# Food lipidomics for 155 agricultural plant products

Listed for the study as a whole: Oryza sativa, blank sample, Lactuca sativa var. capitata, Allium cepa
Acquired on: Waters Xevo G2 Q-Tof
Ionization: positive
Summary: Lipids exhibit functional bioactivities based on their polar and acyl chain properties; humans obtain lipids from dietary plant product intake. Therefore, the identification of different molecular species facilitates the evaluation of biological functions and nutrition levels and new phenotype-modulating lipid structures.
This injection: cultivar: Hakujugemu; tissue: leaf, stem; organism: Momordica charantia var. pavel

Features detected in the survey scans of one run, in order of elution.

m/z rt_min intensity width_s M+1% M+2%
279.160 1.18 3.4e2 1 - -
197.005 1.19 4.1e2 2 - -
207.157 1.19 3.4e2 2 - -
391.273 1.19 3.4e2 2 - -
601.415 1.20 4.1e2 2 - -
171.145 1.20 7.5e2 3 - -
169.135 1.20 4.2e2 8 - -
297.196 1.21 7.0e2 2 - -
199.171 1.21 8.6e2 5 - -
523.341 1.22 4.7e2 4 - -
170.130 1.22 8.0e2 6 - -
190.954 1.22 7.8e2 3 - -
437.340 1.23 5.1e2 1 - -
421.339 1.23 6.1e2 1 - -
599.402 1.23 5.1e2 2 - -
213.189 1.23 4.1e2 2 - -
255.231 1.23 3.8e2 2 - -
241.209 1.23 3.3e2 2 - -
190.958 1.24 6.5e2 10 - -
618.429 1.24 4.8e2 2 - -
600.397 1.24 4.6e2 2 - -
111.090 1.24 3.4e2 2 - -
316.322 1.24 6.2e2 5 - -
373.254 1.24 4.5e2 2 - -
419.326 1.24 4.3e2 5 - -
316.318 1.25 6.8e2 3 - -
200.200 1.26 5.7e2 2 - -
277.212 1.26 5.1e2 4 - -
199.164 1.26 3.4e2 3 - -
144.983 1.26 4.1e2 7 - -
340.162 1.27 6.7e2 3 - -
207.050 1.27 6.1e2 3 - -
227.168 1.27 3.7e2 2 - -
601.422 1.27 5.5e2 4 - -
300.993 1.27 4.1e2 4 - -
326.145 1.28 8.5e2 3 - -
618.418 1.28 4.6e2 1 - -
317.291 1.28 5.7e2 2 - -
182.986 1.28 4.5e2 1 - -
235.048 1.29 1.1e3 3 - -
688.490 1.29 3.3e2 2 - -
199.173 1.29 6.9e2 3 - -
600.420 1.29 6.5e2 2 - -
368.194 1.29 5.4e2 2 - -
326.142 1.30 1.0e3 3 - -
599.395 1.30 4.2e2 3 - -
128.108 1.30 3.9e2 4 - -
167.034 1.30 3.8e2 4 - -
162.068 1.30 3.6e2 4 - -
197.003 1.31 3.5e2 6 - -
205.087 1.32 1.0e3 4 - -
311.110 1.32 7.8e2 3 - -
191.067 1.32 4.6e2 5 - -
209.077 1.33 5.0e2 4 - -
171.149 1.34 1.2e3 7 - -
618.436 1.37 5.7e2 1 - -
476.265 1.37 1.2e3 3 - -
476.284 1.37 1.2e3 3 - -
619.431 1.37 5.7e2 1 - -
113.071 1.37 3.8e2 3 - -
391.268 1.37 4.8e2 2 - -
188.960 1.38 7.0e2 4 - -
199.173 1.38 4.0e2 4 - -
169.138 1.39 4.5e2 2 - -
144.983 1.39 4.0e2 2 - -
437.335 1.39 1.5e3 3 - -
437.342 1.40 1.3e3 6 - -
153.094 1.40 5.7e2 2 - -
155.977 1.40 3.5e2 3 - -
602.415 1.40 3.5e2 1 - -
170.127 1.40 7.7e2 8 - -
391.331 1.40 3.7e2 4 - -
169.131 1.40 5.2e2 8 - -
409.348 1.40 4.6e2 3 - -
316.323 1.41 7.7e2 3 - -
213.182 1.41 4.8e2 2 - -
504.399 1.41 4.6e2 2 - -
438.346 1.41 4.1e2 1 - -
419.339 1.41 3.6e2 2 - -
618.429 1.41 4.0e2 3 - -
207.158 1.41 3.6e2 3 - -
495.344 1.42 3.6e2 1 - -
481.364 1.42 3.5e2 2 - -
520.332 1.44 4.0e2 3 - -
190.959 1.44 7.4e2 3 - -
171.149 1.45 1.2e3 2 - -
601.428 1.46 8.0e2 1 - -
618.417 1.46 6.3e2 3 48 -
213.184 1.46 4.6e2 2 - -
227.199 1.46 4.3e2 5 - -
301.213 1.46 3.4e2 1 - -
170.130 1.47 6.9e2 3 - -
111.090 1.47 3.7e2 2 - -
207.155 1.48 3.8e2 1 - -
241.214 1.49 3.7e2 4 - -
139.124 1.49 3.5e2 1 - -
619.425 1.49 3.3e2 2 - -
619.437 1.51 6.3e2 1 - -
190.956 1.51 6.8e2 1 - -
213.187 1.51 4.0e2 3 - -
128.110 1.51 3.4e2 2 - -
457.362 1.52 9.6e2 2 26 -
599.403 1.52 3.8e2 2 - -
353.266 1.53 1.5e3 5 - -
410.282 1.53 6.4e2 3 - -
532.347 1.54 1.3e3 4 - -
149.932 1.54 9.1e2 11 - -
354.272 1.54 6.4e2 2 - -
618.426 1.54 9.2e2 3 - -
199.168 1.54 7.8e2 3 - -
600.419 1.54 4.4e2 2 - -
319.308 1.54 1.0e3 2 - -
190.959 1.54 5.6e2 1 - -
319.303 1.55 1.1e3 3 - -
601.435 1.55 7.4e2 3 - -
537.300 1.55 7.3e2 5 - -
1041.329 1.55 7.5e2 4 - -
171.136 1.55 3.6e2 2 - -
1040.066 1.56 1.1e3 4 177 -
169.134 1.56 4.3e2 3 - -
533.344 1.56 4.1e2 4 - -
213.183 1.57 4.8e2 2 - -
584.412 1.58 1.3e3 3 - -
812.474 1.58 5.4e2 3 102 -
118.088 1.59 3.8e2 3 - -
1041.562 1.59 5.3e2 2 - -
169.130 1.59 3.9e2 3 - -
199.174 1.59 3.8e2 3 - -
227.208 1.60 3.5e2 2 - -
532.363 1.60 4.1e2 3 - -
149.023 1.60 6.4e2 1 - -
170.128 1.61 7.3e2 5 - -
600.409 1.61 4.9e2 3 - -
301.224 1.61 4.6e2 3 - -
181.123 1.61 4.4e2 9 - -
155.116 1.61 4.3e2 1 - -
147.932 1.62 1.2e3 14 - -
1040.335 1.62 3.6e2 3 - -
532.335 1.62 4.8e2 3 - -
617.416 1.62 3.6e2 2 - -
190.958 1.63 7.5e2 6 - -
584.418 1.63 1.6e3 4 - -
181.086 1.63 4.0e2 3 - -
532.351 1.64 6.1e2 2 - -
310.238 1.64 4.0e2 4 - -
170.131 1.64 6.3e2 2 - -
600.424 1.64 3.8e2 3 - -
155.103 1.64 3.7e2 2 - -
435.278 1.64 3.4e2 3 - -
147.936 1.65 5.6e2 2 - -
273.099 1.65 5.6e2 2 - -
111.094 1.65 5.2e2 3 - -
585.421 1.65 4.1e2 1 - -
620.430 1.65 3.5e2 1 - -
301.217 1.66 7.3e2 4 - -
478.288 1.66 4.4e2 2 - -
128.109 1.66 7.3e2 1 - -
518.316 1.66 3.7e2 2 - -
425.212 1.67 4.7e2 2 - -
114.091 1.67 4.7e2 3 - -
155.113 1.67 3.4e2 4 - -
207.157 1.67 5.2e2 1 - -
361.219 1.67 4.2e2 4 - -
170.128 1.69 5.1e2 3 - -
462.302 1.69 4.4e2 4 - -
478.285 1.69 3.9e2 2 - -
619.434 1.69 5.4e2 7 - -
328.284 1.70 6.1e2 3 - -
170.132 1.70 5.1e2 2 - -
297.220 1.70 5.3e2 2 - -
813.476 1.70 3.5e2 3 - -
199.169 1.71 6.2e2 9 - -
521.345 1.71 1.1e3 2 - -
342.299 1.71 7.8e2 2 - -
1037.333 1.72 1.5e3 2 - -
618.438 1.72 9.3e2 1 - -
646.448 1.72 3.5e2 2 - -
1037.581 1.72 3.3e2 3 - -
812.473 1.72 1.4e3 2 53 -
1036.063 1.72 5.4e2 5 - -
629.451 1.72 3.8e2 2 - -
125.109 1.72 3.3e2 3 - -
619.423 1.73 1.2e3 2 - -
190.959 1.73 6.4e2 2 - -
675.442 1.73 4.2e2 3 - -
518.323 1.73 3.3e2 2 - -
199.171 1.73 8.4e2 2 - -
188.963 1.73 7.7e2 4 - -
813.989 1.73 4.1e2 1 - -
646.411 1.73 3.6e2 1 - -
1037.317 1.74 7.6e2 3 - -
410.280 1.74 4.8e2 2 - -
674.436 1.74 1.1e3 4 - -
600.465 1.74 6.4e2 2 - -
228.234 1.74 5.4e2 3 - -
599.409 1.74 4.5e2 2 - -
144.982 1.75 3.4e2 6 - -
409.272 1.75 1.3e3 4 - -
188.958 1.75 1.2e3 4 - -
585.422 1.75 5.5e2 4 - -
617.416 1.75 5.0e2 2 - -
128.104 1.75 4.3e2 3 - -
303.314 1.75 3.8e2 2 - -
1036.829 1.75 9.4e2 2 - -
1036.311 1.75 7.5e2 2 - -
538.350 1.75 5.5e2 3 - -
675.429 1.75 3.5e2 3 - -
600.411 1.76 7.5e2 3 - -
170.133 1.76 6.0e2 3 - -
199.166 1.76 5.3e2 2 - -
620.448 1.76 5.3e2 1 - -
410.272 1.76 3.6e2 3 - -
181.121 1.77 4.5e2 6 - -
227.203 1.77 4.3e2 4 - -
1040.076 1.77 3.7e2 1 63 -
556.443 1.77 3.3e2 2 - -
156.140 1.78 3.8e2 2 - -
147.929 1.79 7.4e2 2 - -
142.124 1.79 4.2e2 1 - -
169.131 1.79 4.0e2 2 - -
226.162 1.79 4.5e2 2 - -
174.127 1.80 6.7e2 3 - -
690.426 1.80 4.5e2 1 - -
275.163 1.80 1.3e3 2 - -
617.407 1.80 4.5e2 2 - -
402.357 1.80 3.8e2 3 - -
423.327 1.80 3.4e2 3 - -
273.146 1.81 8.2e2 2 - -
199.165 1.81 6.6e2 1 - -
585.421 1.81 5.1e2 4 - -
170.128 1.81 4.9e2 3 - -
672.419 1.81 8.9e2 6 - -
784.468 1.81 8.9e2 4 54 -
207.160 1.81 5.7e2 1 - -
1029.819 1.81 5.1e2 3 - -
419.307 1.81 4.5e2 2 - -
171.134 1.81 3.8e2 4 - -
301.211 1.81 3.6e2 6 - -
683.453 1.82 1.3e3 2 27 -
171.151 1.82 1.0e3 6 - -
479.350 1.82 5.5e2 4 - -
114.091 1.82 3.4e2 6 - -
273.152 1.82 7.2e2 2 - -
129.104 1.82 3.4e2 4 - -
518.343 1.83 1.4e3 5 - -
574.365 1.83 1.0e3 4 - -
1025.589 1.83 5.0e2 2 - -
599.410 1.83 4.6e2 2 - -
1089.226 1.83 4.3e2 3 - -
719.496 1.83 3.3e2 2 - -
620.407 1.84 9.9e2 4 - -
560.341 1.84 5.4e2 3 - -
634.425 1.85 1.5e3 2 - -
519.348 1.85 7.7e2 4 - -
520.345 1.85 5.5e2 3 - -
170.131 1.85 5.2e2 4 - -
1088.540 1.85 5.0e2 3 - -
690.420 1.86 5.8e2 4 - -
1025.572 1.86 8.9e2 2 - -
1025.317 1.86 4.3e2 3 146 -
639.390 1.87 1.0e3 4 40 -
199.171 1.87 6.6e2 5 - -
599.424 1.87 3.8e2 4 - -
1026.323 1.87 3.6e2 2 - -
743.474 1.87 5.6e2 5 - -
747.446 1.87 4.5e2 6 - -
301.215 1.87 3.6e2 5 - -
635.430 1.88 6.0e2 6 - -
181.126 1.88 5.2e2 2 - -
424.362 1.88 7.8e2 2 - -
285.221 1.88 5.9e2 2 - -
241.214 1.88 4.1e2 1 - -
1025.332 1.88 3.3e2 2 - -
614.225 1.89 6.8e2 2 - -
546.353 1.89 5.8e2 1 - -
646.453 1.89 5.7e2 3 - -
672.432 1.89 7.2e2 1 - -
419.288 1.89 6.0e2 1 - -
149.022 1.89 5.4e2 1 - -
856.540 1.89 5.1e2 2 - -
760.482 1.89 4.0e2 2 - -
213.182 1.89 3.7e2 2 - -
585.425 1.90 7.1e2 3 - -
617.414 1.90 6.1e2 7 - -
647.458 1.90 6.0e2 2 - -
743.463 1.90 3.8e2 3 - -
330.300 1.90 5.7e2 3 - -
630.468 1.90 4.7e2 2 - -
616.407 1.91 8.4e2 7 - -
344.317 1.91 7.8e2 1 - -
188.957 1.91 7.3e2 5 - -
181.123 1.91 6.3e2 4 - -
759.475 1.91 9.1e2 3 39 -
633.416 1.91 6.8e2 2 - -
498.329 1.91 4.5e2 2 - -
581.400 1.91 4.3e2 2 - -
619.424 1.92 1.1e3 5 - -
617.429 1.92 5.1e2 2 - -
763.423 1.92 5.0e2 1 - -
614.238 1.92 4.5e2 2 - -
781.498 1.92 4.0e2 2 - -
543.373 1.92 3.8e2 2 - -
561.379 1.92 3.5e2 5 - -
634.416 1.92 5.9e2 1 - -
363.302 1.92 5.5e2 1 - -
171.149 1.93 7.9e2 8 - -
597.386 1.93 3.3e2 5 - -
344.312 1.93 1.3e3 1 - -
615.402 1.93 1.1e3 4 - -
363.314 1.93 4.6e2 4 - -
603.432 1.93 4.5e2 3 - -
779.435 1.93 3.5e2 2 - -
617.398 1.93 3.3e2 2 - -
149.927 1.95 7.9e2 1 - -
599.400 1.95 6.3e2 2 - -
149.935 1.95 6.0e2 4 - -
523.345 1.95 5.5e2 3 - -
476.282 1.95 4.0e2 1 - -
522.354 1.95 1.6e3 4 - -
391.285 1.95 5.6e2 2 - -
319.279 1.96 5.0e2 4 - -
128.110 1.96 3.9e2 7 - -
633.411 1.96 3.8e2 3 - -
829.239 1.96 3.7e2 2 - -
688.487 1.96 3.5e2 2 - -
262.226 1.96 3.5e2 4 - -
227.202 1.96 3.3e2 4 - -
1381.091 1.97 9.1e2 3 246 -
1039.827 1.98 1.6e3 4 146 -
1039.558 1.98 4.5e2 3 - -
394.280 1.99 6.8e2 2 - -
169.131 1.99 3.4e2 6 - -
1037.814 1.99 9.5e2 2 - -
584.408 1.99 6.9e2 7 - -
355.280 1.99 3.7e2 3 - -
170.130 2.00 6.4e2 3 - -
255.225 2.00 3.9e2 3 - -
1386.750 2.00 3.4e2 2 - -
648.466 2.00 7.9e2 8 - -
1041.319 2.00 5.1e2 5 - -
129.102 2.00 3.4e2 6 - -
1082.867 2.01 1.1e3 2 202 -
169.134 2.01 4.6e2 3 - -
581.392 2.01 1.1e3 2 61 -
585.408 2.01 3.6e2 2 - -
1082.886 2.02 1.4e3 3 151 -
603.433 2.02 9.5e2 3 - -
1088.540 2.02 6.9e2 2 134 -
177.053 2.02 3.6e2 4 - -
376.269 2.03 8.9e2 4 - -
572.419 2.03 5.8e2 8 - -
199.168 2.03 5.8e2 8 - -
1084.541 2.03 5.2e2 2 - -
1088.223 2.03 3.6e2 2 - -
275.262 2.03 6.4e2 3 - -
573.438 2.03 5.8e2 2 - -
170.126 2.03 5.7e2 2 - -
760.476 2.03 4.9e2 4 - -
384.306 2.03 4.5e2 6 - -
702.470 2.04 1.4e3 4 - -
170.129 2.04 7.3e2 4 - -
346.331 2.04 7.0e2 2 - -
1036.076 2.04 7.0e2 1 - -
585.428 2.04 6.3e2 14 - -
786.487 2.04 3.7e2 3 - -
375.272 2.04 1.5e3 1 - -
617.420 2.04 1.4e3 2 - -
584.422 2.04 9.7e2 3 - -
581.399 2.04 1.3e3 6 - -
675.474 2.04 3.7e2 6 - -
615.398 2.04 3.4e2 1 - -
648.452 2.05 8.2e2 6 - -
703.464 2.05 6.5e2 2 - -
169.134 2.05 6.0e2 3 - -
632.414 2.05 3.3e2 1 - -
128.107 2.05 5.1e2 1 - -
149.023 2.05 4.3e2 7 - -
786.499 2.05 3.8e2 5 - -
603.434 2.06 9.1e2 4 - -
583.393 2.06 8.3e2 1 - -
660.423 2.06 4.8e2 5 - -
686.443 2.06 1.2e3 4 45 -
691.402 2.06 5.6e2 7 - -
686.450 2.07 1.2e3 5 41 -
188.957 2.07 7.9e2 14 - -
688.481 2.07 5.2e2 8 - -
183.143 2.07 3.3e2 4 - -
1034.336 2.09 7.3e2 4 - -
190.962 2.09 5.5e2 4 - -
565.407 2.09 5.9e2 5 - -
888.526 2.09 5.7e2 4 - -
889.533 2.09 5.2e2 4 - -
811.467 2.09 4.0e2 3 - -
1382.450 2.09 3.8e2 3 - -
718.461 2.10 9.0e2 4 - -
616.408 2.10 8.6e2 5 - -
826.265 2.10 4.2e2 4 - -
1037.317 2.11 9.6e2 7 - -
1380.768 2.12 7.6e2 3 - -
630.466 2.12 6.0e2 3 - -
